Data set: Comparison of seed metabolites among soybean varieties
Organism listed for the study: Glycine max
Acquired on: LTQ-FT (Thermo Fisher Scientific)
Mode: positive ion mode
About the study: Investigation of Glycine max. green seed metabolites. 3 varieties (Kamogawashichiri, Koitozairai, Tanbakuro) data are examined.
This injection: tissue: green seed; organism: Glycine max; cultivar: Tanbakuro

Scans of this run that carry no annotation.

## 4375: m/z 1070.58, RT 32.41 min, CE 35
365.63 Th / 61
405.50 Th / 221
423.32 Th / 976
424.59 Th / 25
441.23 Th / 116
442.35 Th / 23
509.22 Th / 23
548.94 Th / 37
549.84 Th / 35
566.41 Th / 83
567.04 Th / 573
581.34 Th / 973
582.50 Th / 97
584.42 Th / 103
585.14 Th / 140
599.36 Th / 152
617.06 Th / 26
713.25 Th / 30
724.53 Th / 63
725.13 Th / 1000
726.20 Th / 166
729.98 Th / 25
731.20 Th / 252
741.38 Th / 23
742.93 Th / 741
744.18 Th / 60
760.61 Th / 163
761.26 Th / 126
888.97 Th / 60
893.03 Th / 34
904.00 Th / 35
905.25 Th / 47
907.19 Th / 111
922.50 Th / 87
923.14 Th / 256
924.27 Th / 24

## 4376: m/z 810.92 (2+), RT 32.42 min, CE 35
456.27 Th / 24
538.45 Th / 24
665.86 Th / 106
666.64 Th / 140
671.58 Th / 24
680.08 Th / 753
680.96 Th / 142
722.65 Th / 178
723.58 Th / 40
727.72 Th / 45
728.60 Th / 45
736.63 Th / 1000
737.58 Th / 217
780.49 Th / 25
788.13 Th / 169
789.00 Th / 33
793.21 Th / 76
794.09 Th / 65
994.47 Th / 43
995.45 Th / 22
1065.60 Th / 89
1066.61 Th / 49
1164.59 Th / 224
1165.62 Th / 88
1166.76 Th / 38
1221.59 Th / 79
1222.62 Th / 51

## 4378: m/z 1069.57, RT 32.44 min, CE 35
351.45 Th / 22
353.28 Th / 21
365.49 Th / 95
405.53 Th / 343
423.38 Th / 1000
424.01 Th / 46
441.12 Th / 156
441.73 Th / 43
448.67 Th / 24
451.40 Th / 26
509.15 Th / 23
548.92 Th / 69
566.94 Th / 570
581.35 Th / 988
585.10 Th / 277
599.24 Th / 207
713.14 Th / 35
724.69 Th / 120
725.30 Th / 840
730.80 Th / 83
731.47 Th / 65
742.97 Th / 549
760.96 Th / 153
887.86 Th / 41
888.88 Th / 68
892.51 Th / 22
905.18 Th / 36
906.57 Th / 87
907.36 Th / 32
922.89 Th / 271
997.69 Th / 25

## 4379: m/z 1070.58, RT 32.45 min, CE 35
365.37 Th / 25
393.40 Th / 22
405.46 Th / 186
423.40 Th / 862
424.36 Th / 43
441.40 Th / 125
549.01 Th / 68
566.31 Th / 64
567.04 Th / 509
581.37 Th / 966
582.51 Th / 35
584.90 Th / 277
599.25 Th / 112
617.23 Th / 31
713.27 Th / 62
725.15 Th / 1000
726.20 Th / 39
731.04 Th / 159
742.95 Th / 701
744.00 Th / 29
760.82 Th / 196
888.87 Th / 42
892.97 Th / 22
904.86 Th / 23
907.09 Th / 111
922.26 Th / 30
923.02 Th / 422

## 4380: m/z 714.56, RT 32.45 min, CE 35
516.53 Th / 22
534.40 Th / 152
552.03 Th / 28
573.52 Th / 113
574.57 Th / 41
598.50 Th / 23
695.77 Th / 90
696.42 Th / 1000
697.44 Th / 43

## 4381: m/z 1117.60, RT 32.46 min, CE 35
368.56 Th / 94
405.40 Th / 92
421.24 Th / 29
423.38 Th / 1000
424.48 Th / 63
441.08 Th / 31
489.62 Th / 23
499.53 Th / 37
515.47 Th / 31
581.56 Th / 580
582.41 Th / 50
587.01 Th / 33
598.57 Th / 96
599.31 Th / 211
617.26 Th / 41
683.18 Th / 99
689.27 Th / 67
761.42 Th / 38
762.99 Th / 56
771.37 Th / 73
779.38 Th / 56
925.08 Th / 60
968.95 Th / 56
970.98 Th / 263
1068.61 Th / 72
1099.04 Th / 55

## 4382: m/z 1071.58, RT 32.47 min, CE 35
365.44 Th / 59
405.37 Th / 207
406.42 Th / 99
423.37 Th / 818
424.43 Th / 304
441.22 Th / 116
548.97 Th / 47
550.00 Th / 60
566.28 Th / 78
567.01 Th / 466
567.84 Th / 118
568.46 Th / 52
581.41 Th / 708
582.40 Th / 291
585.02 Th / 291
599.34 Th / 153
600.31 Th / 55
713.04 Th / 53
724.61 Th / 74
725.22 Th / 1000
726.10 Th / 520
730.52 Th / 63
731.14 Th / 236
732.14 Th / 80
741.72 Th / 44
742.98 Th / 842
743.98 Th / 388
760.37 Th / 93
761.11 Th / 155
889.18 Th / 45
890.14 Th / 46
905.04 Th / 51
907.09 Th / 108
908.10 Th / 52
923.04 Th / 586
924.22 Th / 126

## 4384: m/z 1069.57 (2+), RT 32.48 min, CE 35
363.56 Th / 23
365.41 Th / 65
405.40 Th / 280
423.38 Th / 856
441.23 Th / 107
548.91 Th / 21
566.39 Th / 133
567.12 Th / 417
581.50 Th / 1000
584.41 Th / 65
585.10 Th / 76
598.87 Th / 40
599.48 Th / 83
617.45 Th / 26
725.11 Th / 999
731.11 Th / 99
742.89 Th / 537
760.30 Th / 31
761.13 Th / 62
889.02 Th / 49
907.07 Th / 68
923.03 Th / 227

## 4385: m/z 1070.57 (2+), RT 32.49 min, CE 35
365.47 Th / 46
405.44 Th / 164
423.36 Th / 854
424.36 Th / 41
441.28 Th / 113
548.66 Th / 43
549.33 Th / 25
566.97 Th / 550
581.35 Th / 681
582.48 Th / 87
585.02 Th / 251
599.33 Th / 150
713.23 Th / 37
725.10 Th / 1000
726.31 Th / 97
730.95 Th / 184
731.76 Th / 27
742.27 Th / 81
742.98 Th / 524
743.83 Th / 41
760.81 Th / 231
888.90 Th / 35
905.07 Th / 21
906.36 Th / 25
907.18 Th / 64
922.28 Th / 33
922.95 Th / 295
924.07 Th / 30

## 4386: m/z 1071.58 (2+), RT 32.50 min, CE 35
365.31 Th / 36
405.45 Th / 173
406.43 Th / 41
423.35 Th / 657
424.34 Th / 241
441.27 Th / 140
442.31 Th / 35
549.07 Th / 59
567.06 Th / 626
568.03 Th / 203
581.37 Th / 509
582.47 Th / 297
585.02 Th / 183
585.95 Th / 62
599.22 Th / 94
600.34 Th / 52
617.30 Th / 57
725.13 Th / 1000
726.25 Th / 430
731.11 Th / 223
732.08 Th / 46
742.45 Th / 163
743.05 Th / 555
743.88 Th / 254
747.21 Th / 38
760.20 Th / 63
761.02 Th / 171
762.03 Th / 71
888.62 Th / 38
889.26 Th / 72
892.94 Th / 33
904.61 Th / 45
907.12 Th / 134
922.96 Th / 597
924.19 Th / 135
1214.77 Th / 27

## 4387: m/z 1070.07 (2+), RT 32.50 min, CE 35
365.33 Th / 60
405.46 Th / 242
407.37 Th / 25
423.43 Th / 945
441.41 Th / 49
549.15 Th / 72
566.46 Th / 139
567.11 Th / 496
581.42 Th / 877
584.94 Th / 184
598.77 Th / 43
599.45 Th / 136
617.26 Th / 32
713.22 Th / 45
725.07 Th / 1000
730.56 Th / 27
731.29 Th / 130
742.56 Th / 310
743.25 Th / 328
760.69 Th / 120
761.36 Th / 30
888.49 Th / 24
889.24 Th / 32
892.99 Th / 23
907.06 Th / 61
923.07 Th / 297

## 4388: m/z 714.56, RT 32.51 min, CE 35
516.43 Th / 33
534.39 Th / 130
552.22 Th / 27
573.46 Th / 79
574.54 Th / 28
696.39 Th / 1000
697.53 Th / 33

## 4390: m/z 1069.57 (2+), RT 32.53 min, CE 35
365.33 Th / 60
405.45 Th / 286
423.48 Th / 884
440.96 Th / 79
441.65 Th / 47
548.98 Th / 26
549.64 Th / 26
566.53 Th / 100
567.17 Th / 461
581.38 Th / 905
584.43 Th / 70
585.10 Th / 139
599.25 Th / 206
617.15 Th / 37
713.14 Th / 69
724.60 Th / 56
725.21 Th / 1000
731.16 Th / 77
742.37 Th / 84
743.07 Th / 498
761.03 Th / 98
889.06 Th / 29
904.82 Th / 43
906.85 Th / 52
923.12 Th / 349

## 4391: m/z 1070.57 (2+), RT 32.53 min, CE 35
365.47 Th / 47
405.45 Th / 182
423.39 Th / 778
424.42 Th / 34
440.81 Th / 27
441.46 Th / 103
549.26 Th / 62
566.98 Th / 614
581.36 Th / 830
582.28 Th / 21
584.84 Th / 150
599.31 Th / 152
617.24 Th / 24
713.23 Th / 39
725.12 Th / 1000
726.19 Th / 42
731.07 Th / 214
742.39 Th / 98
743.01 Th / 573
761.01 Th / 167
888.96 Th / 47
904.85 Th / 46
906.59 Th / 39
907.30 Th / 45
922.27 Th / 30
923.06 Th / 364
1215.03 Th / 20

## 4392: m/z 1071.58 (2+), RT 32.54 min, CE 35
365.37 Th / 50
405.41 Th / 142
406.46 Th / 52
423.35 Th / 674
424.42 Th / 299
441.37 Th / 92
548.98 Th / 52
567.03 Th / 592
568.02 Th / 198
581.41 Th / 568
582.45 Th / 365
584.35 Th / 69
585.07 Th / 240
586.06 Th / 60
599.27 Th / 112
616.81 Th / 54
617.73 Th / 29
713.22 Th / 69
725.13 Th / 1000
726.13 Th / 345
727.11 Th / 46
730.96 Th / 147
732.13 Th / 86
742.47 Th / 214
743.09 Th / 599
744.04 Th / 307
760.88 Th / 218
761.97 Th / 51
888.17 Th / 38
889.43 Th / 31
904.22 Th / 33
907.09 Th / 112
908.02 Th / 56
922.42 Th / 67
923.12 Th / 632
924.20 Th / 191

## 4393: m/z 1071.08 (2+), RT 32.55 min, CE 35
365.34 Th / 29
405.37 Th / 136
406.45 Th / 22
423.40 Th / 755
424.45 Th / 149
441.36 Th / 76
549.27 Th / 66
567.03 Th / 547
568.09 Th / 87
581.35 Th / 618
582.43 Th / 130
584.44 Th / 23
585.07 Th / 204
586.09 Th / 27
599.25 Th / 134
617.25 Th / 27
713.17 Th / 34
725.13 Th / 1000
726.19 Th / 189
730.90 Th / 171
731.63 Th / 25
742.91 Th / 668
743.93 Th / 103
760.64 Th / 206
761.52 Th / 59
877.12 Th / 23
888.87 Th / 68
893.18 Th / 22
904.45 Th / 30
907.03 Th / 111
923.03 Th / 484
924.26 Th / 120

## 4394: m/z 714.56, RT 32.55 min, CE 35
534.40 Th / 169
552.03 Th / 28
573.41 Th / 103
574.56 Th / 23
696.40 Th / 1000
697.42 Th / 23

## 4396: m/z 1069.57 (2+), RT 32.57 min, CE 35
365.42 Th / 64
405.44 Th / 233
423.44 Th / 930
441.31 Th / 82
549.27 Th / 45
563.42 Th / 25
566.97 Th / 555
581.47 Th / 1000
584.95 Th / 185
599.42 Th / 146
713.15 Th / 39
725.14 Th / 872
725.79 Th / 23
730.53 Th / 44
731.33 Th / 95
742.49 Th / 217
743.24 Th / 401
760.84 Th / 124
889.02 Th / 33
904.88 Th / 33
907.07 Th / 25
923.02 Th / 399
1214.95 Th / 22

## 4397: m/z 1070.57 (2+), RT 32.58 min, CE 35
365.34 Th / 22
405.43 Th / 218
423.33 Th / 747
424.40 Th / 27
441.23 Th / 102
549.16 Th / 108
567.01 Th / 604
568.10 Th / 38
581.38 Th / 860
584.44 Th / 44
585.17 Th / 187
599.32 Th / 107
617.22 Th / 43
713.19 Th / 50
725.12 Th / 1000
725.79 Th / 28
726.40 Th / 52
730.60 Th / 53
731.27 Th / 127
742.38 Th / 178
743.01 Th / 497
744.04 Th / 26
760.46 Th / 63
761.08 Th / 110
888.85 Th / 60
904.95 Th / 32
907.23 Th / 78
923.06 Th / 616
924.15 Th / 38

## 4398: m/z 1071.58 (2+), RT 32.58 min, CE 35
365.50 Th / 45
405.41 Th / 167
406.45 Th / 85
423.32 Th / 741
424.32 Th / 291
441.32 Th / 156
442.40 Th / 33
548.69 Th / 47
549.44 Th / 33
566.56 Th / 100
567.19 Th / 490
567.99 Th / 152
581.42 Th / 572
582.46 Th / 246
584.92 Th / 298
585.88 Th / 36
599.32 Th / 117
600.25 Th / 30
713.11 Th / 34
725.17 Th / 1000
726.20 Th / 503
727.02 Th / 30
730.75 Th / 84
731.36 Th / 84
732.29 Th / 83
742.97 Th / 854
744.13 Th / 245
747.08 Th / 27
760.86 Th / 219
762.22 Th / 25
889.37 Th / 47
906.94 Th / 60
908.18 Th / 55
923.06 Th / 829
924.12 Th / 330
925.31 Th / 40

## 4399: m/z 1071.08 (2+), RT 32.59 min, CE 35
363.59 Th / 26
365.24 Th / 58
405.38 Th / 184
423.34 Th / 746
424.43 Th / 132
440.90 Th / 47
441.56 Th / 35
549.20 Th / 58
567.02 Th / 552
568.19 Th / 102
581.37 Th / 672
582.43 Th / 224
584.53 Th / 21
585.16 Th / 182
586.06 Th / 29
599.23 Th / 176
600.45 Th / 51
617.19 Th / 48
712.83 Th / 35
725.17 Th / 1000
726.27 Th / 221
730.35 Th / 21
731.09 Th / 192
732.24 Th / 22
742.17 Th / 109
743.01 Th / 648
744.24 Th / 136
760.76 Th / 232
761.80 Th / 42
888.83 Th / 52
893.16 Th / 22
907.03 Th / 60
908.10 Th / 26
922.40 Th / 58
923.11 Th / 592
924.16 Th / 222

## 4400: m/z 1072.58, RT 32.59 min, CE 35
405.35 Th / 93
406.37 Th / 111
423.43 Th / 348
424.35 Th / 385
425.45 Th / 108
441.81 Th / 57
549.24 Th / 46
550.23 Th / 58
567.04 Th / 231
568.03 Th / 376
569.21 Th / 127
581.41 Th / 237
582.41 Th / 554
583.37 Th / 141
585.29 Th / 124
586.06 Th / 190
587.06 Th / 47
599.17 Th / 50
600.33 Th / 81
714.21 Th / 35
725.11 Th / 358
726.20 Th / 756
727.19 Th / 302
731.05 Th / 62
732.05 Th / 124
743.04 Th / 196
743.94 Th / 512
744.97 Th / 249
760.87 Th / 60
761.82 Th / 172
762.94 Th / 46
907.20 Th / 51
908.11 Th / 114
923.16 Th / 175
924.18 Th / 1000
925.11 Th / 386

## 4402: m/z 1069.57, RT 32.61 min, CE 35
365.44 Th / 50
405.47 Th / 284
423.36 Th / 876
441.16 Th / 124
549.23 Th / 61
566.96 Th / 514
581.42 Th / 1000
584.76 Th / 120
599.42 Th / 192
617.04 Th / 26
713.12 Th / 36
725.15 Th / 880
730.96 Th / 112
742.36 Th / 86
742.97 Th / 394
760.79 Th / 81
888.87 Th / 43
907.20 Th / 49
923.07 Th / 773

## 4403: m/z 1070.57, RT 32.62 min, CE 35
365.43 Th / 49
405.35 Th / 195
406.38 Th / 37
423.34 Th / 760
424.28 Th / 71
441.26 Th / 107
509.27 Th / 22
548.82 Th / 60
566.30 Th / 66
567.04 Th / 483
568.19 Th / 57
581.40 Th / 758
582.52 Th / 90
584.92 Th / 186
585.84 Th / 21
599.15 Th / 106
600.38 Th / 20
713.07 Th / 45
725.13 Th / 1000
726.29 Th / 87
730.97 Th / 173
742.12 Th / 23
742.98 Th / 617
743.96 Th / 50
760.73 Th / 140
888.88 Th / 40
892.94 Th / 30
906.75 Th / 38
907.48 Th / 23
922.50 Th / 77
923.12 Th / 850
924.15 Th / 111

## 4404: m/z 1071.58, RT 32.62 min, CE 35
405.36 Th / 159
406.49 Th / 51
423.37 Th / 667
424.40 Th / 215
441.16 Th / 102
442.29 Th / 44
549.10 Th / 61
566.45 Th / 104
567.06 Th / 443
568.05 Th / 206
581.36 Th / 544
582.28 Th / 286
583.28 Th / 27
584.98 Th / 144
586.10 Th / 79
599.16 Th / 104
600.19 Th / 33
617.26 Th / 43
713.24 Th / 51
725.12 Th / 884
726.10 Th / 402
731.09 Th / 181
732.16 Th / 79
742.93 Th / 536
744.12 Th / 213
760.72 Th / 123
761.35 Th / 54
762.17 Th / 60
889.07 Th / 56
893.14 Th / 28
904.77 Th / 39
906.81 Th / 70
907.84 Th / 36
923.10 Th / 1000
924.16 Th / 504
925.22 Th / 59

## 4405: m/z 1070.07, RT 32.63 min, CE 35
365.31 Th / 47
391.27 Th / 20
393.39 Th / 26
405.47 Th / 236
423.38 Th / 831
441.24 Th / 100
549.00 Th / 83
567.04 Th / 631
581.33 Th / 974
584.38 Th / 35
585.05 Th / 167
599.38 Th / 187
616.94 Th / 36
713.10 Th / 47
724.49 Th / 106
725.13 Th / 1000
730.99 Th / 170
742.89 Th / 476
760.76 Th / 136
889.06 Th / 22
904.80 Th / 25
906.57 Th / 39
907.24 Th / 51
923.10 Th / 822

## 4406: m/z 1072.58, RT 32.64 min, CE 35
405.55 Th / 69
406.34 Th / 82
423.36 Th / 257
424.40 Th / 340
425.48 Th / 40
441.40 Th / 34
549.53 Th / 37
550.23 Th / 39
567.04 Th / 222
567.94 Th / 338
568.99 Th / 63
581.37 Th / 161
582.40 Th / 334
583.45 Th / 119
584.86 Th / 90
586.06 Th / 132
587.05 Th / 27
599.40 Th / 63
600.39 Th / 69
618.29 Th / 32
714.20 Th / 28
725.27 Th / 234
726.17 Th / 574
727.26 Th / 198
731.23 Th / 54
732.13 Th / 109
743.08 Th / 98
744.00 Th / 267
745.05 Th / 89
761.12 Th / 34
762.01 Th / 105
889.72 Th / 36
907.95 Th / 29
923.22 Th / 247
924.14 Th / 1000
925.19 Th / 335

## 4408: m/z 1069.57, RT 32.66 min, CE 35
365.42 Th / 49
405.53 Th / 197
423.41 Th / 797
441.28 Th / 85
549.08 Th / 76
566.52 Th / 102
567.16 Th / 467
581.35 Th / 875
584.54 Th / 91
585.30 Th / 51
587.22 Th / 28
599.27 Th / 155
617.23 Th / 36
713.07 Th / 56
725.15 Th / 797
730.90 Th / 99
742.83 Th / 420
760.76 Th / 89
907.08 Th / 42
923.17 Th / 1000

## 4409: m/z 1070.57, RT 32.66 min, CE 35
365.37 Th / 38
405.39 Th / 186
406.51 Th / 22
423.39 Th / 729
424.52 Th / 105
441.39 Th / 90
549.24 Th / 51
566.99 Th / 438
568.11 Th / 53
581.36 Th / 622
582.34 Th / 161
584.89 Th / 161
585.86 Th / 21
587.22 Th / 27
599.33 Th / 85
600.54 Th / 27
617.25 Th / 42
713.35 Th / 45
725.11 Th / 724
726.20 Th / 104
730.41 Th / 27
731.08 Th / 120
732.17 Th / 22
742.89 Th / 440
744.04 Th / 60
761.04 Th / 89
889.12 Th / 34
907.09 Th / 39
923.06 Th / 1000
924.27 Th / 163

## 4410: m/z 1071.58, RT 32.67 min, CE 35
365.31 Th / 36
405.44 Th / 122
406.40 Th / 68
423.39 Th / 575
424.52 Th / 187
441.29 Th / 65
442.41 Th / 22
549.08 Th / 103
550.14 Th / 33
566.29 Th / 25
567.03 Th / 402
568.09 Th / 187
581.39 Th / 469
582.49 Th / 217
584.99 Th / 168
586.10 Th / 65
587.07 Th / 29
599.40 Th / 100
600.33 Th / 36
617.46 Th / 32
713.24 Th / 36
714.17 Th / 25
725.13 Th / 694
726.15 Th / 377
731.13 Th / 140
732.18 Th / 40
742.90 Th / 438
744.03 Th / 181
761.01 Th / 110
762.00 Th / 42
906.41 Th / 32
907.11 Th / 39
908.11 Th / 29
923.14 Th / 1000
924.11 Th / 505
925.22 Th / 52

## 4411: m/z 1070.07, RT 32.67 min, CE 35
363.29 Th / 29
365.34 Th / 80
405.40 Th / 203
423.34 Th / 851
424.26 Th / 28
441.38 Th / 60
549.29 Th / 54
566.95 Th / 534
567.90 Th / 30
581.39 Th / 732
582.43 Th / 30
584.97 Th / 210
599.27 Th / 135
617.41 Th / 20
713.18 Th / 25
725.08 Th / 814
726.16 Th / 39
731.22 Th / 136
743.01 Th / 341
760.46 Th / 44
761.16 Th / 61
923.09 Th / 1000
924.28 Th / 43

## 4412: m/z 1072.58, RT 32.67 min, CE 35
365.22 Th / 33
405.42 Th / 61
406.56 Th / 86
423.35 Th / 321
424.40 Th / 302
425.43 Th / 62
441.28 Th / 35
442.32 Th / 49
566.95 Th / 203
568.03 Th / 297
569.14 Th / 62
581.33 Th / 217
582.38 Th / 352
583.45 Th / 67
584.82 Th / 75
586.00 Th / 139
599.37 Th / 64
600.29 Th / 52
725.25 Th / 259
726.18 Th / 586
727.22 Th / 182
731.33 Th / 41
732.21 Th / 144
743.08 Th / 140
743.99 Th / 319
745.02 Th / 66
760.75 Th / 39
761.38 Th / 37
762.06 Th / 91
894.30 Th / 32
906.14 Th / 31
907.50 Th / 40
908.24 Th / 38
923.31 Th / 214
924.12 Th / 1000
925.12 Th / 341

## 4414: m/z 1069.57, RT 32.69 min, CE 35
365.36 Th / 55
405.49 Th / 198
423.32 Th / 934
441.32 Th / 71
549.32 Th / 81
566.59 Th / 174
567.24 Th / 321
580.82 Th / 54
581.43 Th / 726
585.04 Th / 180
599.37 Th / 161
617.10 Th / 33
713.34 Th / 36
725.15 Th / 697
730.93 Th / 77
742.93 Th / 354
760.90 Th / 91
889.14 Th / 29
893.16 Th / 23
906.90 Th / 33
923.20 Th / 1000

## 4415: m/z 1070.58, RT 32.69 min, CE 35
365.54 Th / 38
405.39 Th / 179
406.46 Th / 52
423.36 Th / 804
424.41 Th / 140
441.23 Th / 105
549.26 Th / 33
566.94 Th / 515
567.96 Th / 47
581.34 Th / 646
582.42 Th / 130
584.38 Th / 51
585.07 Th / 140
585.91 Th / 24
599.35 Th / 138
600.31 Th / 35
616.86 Th / 31
617.49 Th / 22
713.05 Th / 38
725.12 Th / 865
726.28 Th / 144
730.37 Th / 24
731.13 Th / 117
742.20 Th / 39
743.06 Th / 341
744.04 Th / 98
760.93 Th / 103
888.75 Th / 41
906.59 Th / 31
907.29 Th / 21
923.13 Th / 1000
924.22 Th / 212

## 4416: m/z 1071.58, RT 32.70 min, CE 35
365.42 Th / 38
405.39 Th / 134
406.44 Th / 47
423.34 Th / 601
424.35 Th / 219
441.17 Th / 58
442.31 Th / 38
549.03 Th / 52
566.97 Th / 482
567.97 Th / 219
581.42 Th / 439
582.36 Th / 314
583.33 Th / 70
584.36 Th / 32
585.06 Th / 235
586.06 Th / 61
587.36 Th / 29
599.25 Th / 83
600.43 Th / 44
725.14 Th / 650
726.10 Th / 332
726.81 Th / 28
727.51 Th / 30
730.99 Th / 107
732.13 Th / 62
742.21 Th / 37
742.93 Th / 354
744.14 Th / 161
760.82 Th / 64
761.88 Th / 46
889.07 Th / 28
904.71 Th / 33
906.86 Th / 29
923.15 Th / 1000
924.16 Th / 636
925.14 Th / 86

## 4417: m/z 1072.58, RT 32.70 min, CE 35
405.44 Th / 61
406.45 Th / 85
423.37 Th / 275
424.39 Th / 286
425.39 Th / 53
441.33 Th / 43
442.36 Th / 37
550.13 Th / 26
566.96 Th / 199
568.05 Th / 293
569.11 Th / 45
581.43 Th / 167
582.44 Th / 305
583.37 Th / 65
584.58 Th / 29
585.32 Th / 68
586.15 Th / 101
599.36 Th / 28
600.30 Th / 69
714.17 Th / 27
725.16 Th / 222
726.15 Th / 563
727.19 Th / 106
731.01 Th / 47
732.11 Th / 97
742.25 Th / 28
742.91 Th / 66
743.86 Th / 390
745.04 Th / 66
761.25 Th / 50
761.97 Th / 66
889.95 Th / 38
908.06 Th / 42
923.20 Th / 186
924.15 Th / 1000
925.15 Th / 256

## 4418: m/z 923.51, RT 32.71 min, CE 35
365.50 Th / 35
405.44 Th / 284
423.36 Th / 1000
440.81 Th / 29
441.48 Th / 72
549.19 Th / 35
566.19 Th / 39
567.02 Th / 441
581.29 Th / 759
582.19 Th / 29
584.54 Th / 20
585.22 Th / 44
599.33 Th / 228
724.56 Th / 24
725.24 Th / 591
726.27 Th / 31
743.02 Th / 109

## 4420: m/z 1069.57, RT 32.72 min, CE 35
365.40 Th / 33
405.43 Th / 207
423.35 Th / 765
441.42 Th / 109
549.42 Th / 78
566.22 Th / 36
567.07 Th / 483
581.42 Th / 800
585.08 Th / 165
599.27 Th / 193
617.07 Th / 55
725.13 Th / 837
730.99 Th / 107
731.64 Th / 23
742.21 Th / 23
743.02 Th / 319
760.65 Th / 71
761.39 Th / 24
906.83 Th / 22
922.46 Th / 47
923.08 Th / 1000

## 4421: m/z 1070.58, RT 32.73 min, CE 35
365.13 Th / 22
405.41 Th / 161
406.36 Th / 25
423.35 Th / 632
424.38 Th / 98
441.34 Th / 99
549.10 Th / 61
566.22 Th / 44
567.01 Th / 405
568.04 Th / 85
581.30 Th / 500
582.48 Th / 162
584.46 Th / 43
585.07 Th / 139
586.13 Th / 26
599.18 Th / 75
617.17 Th / 29
713.17 Th / 42
725.16 Th / 742
726.26 Th / 100
731.24 Th / 76
742.50 Th / 176
743.18 Th / 273
744.12 Th / 48
760.50 Th / 41
761.13 Th / 67
888.96 Th / 30
907.09 Th / 47
923.11 Th / 1000
924.21 Th / 227

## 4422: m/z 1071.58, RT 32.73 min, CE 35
365.47 Th / 22
405.50 Th / 128
423.37 Th / 457
424.49 Th / 189
441.31 Th / 38
442.26 Th / 28
549.06 Th / 38
566.46 Th / 58
567.09 Th / 425
568.10 Th / 191
580.82 Th / 33
581.43 Th / 400
582.42 Th / 228
583.56 Th / 32
585.03 Th / 174
586.13 Th / 49
587.15 Th / 27
599.28 Th / 100
600.39 Th / 32
617.10 Th / 33
713.17 Th / 34
724.56 Th / 44
725.19 Th / 613
726.22 Th / 230
730.58 Th / 52
731.20 Th / 114
732.21 Th / 51
742.93 Th / 350
744.00 Th / 114
760.86 Th / 96
761.94 Th / 41
888.61 Th / 22
906.89 Th / 65
923.15 Th / 1000
924.18 Th / 457
925.16 Th / 44
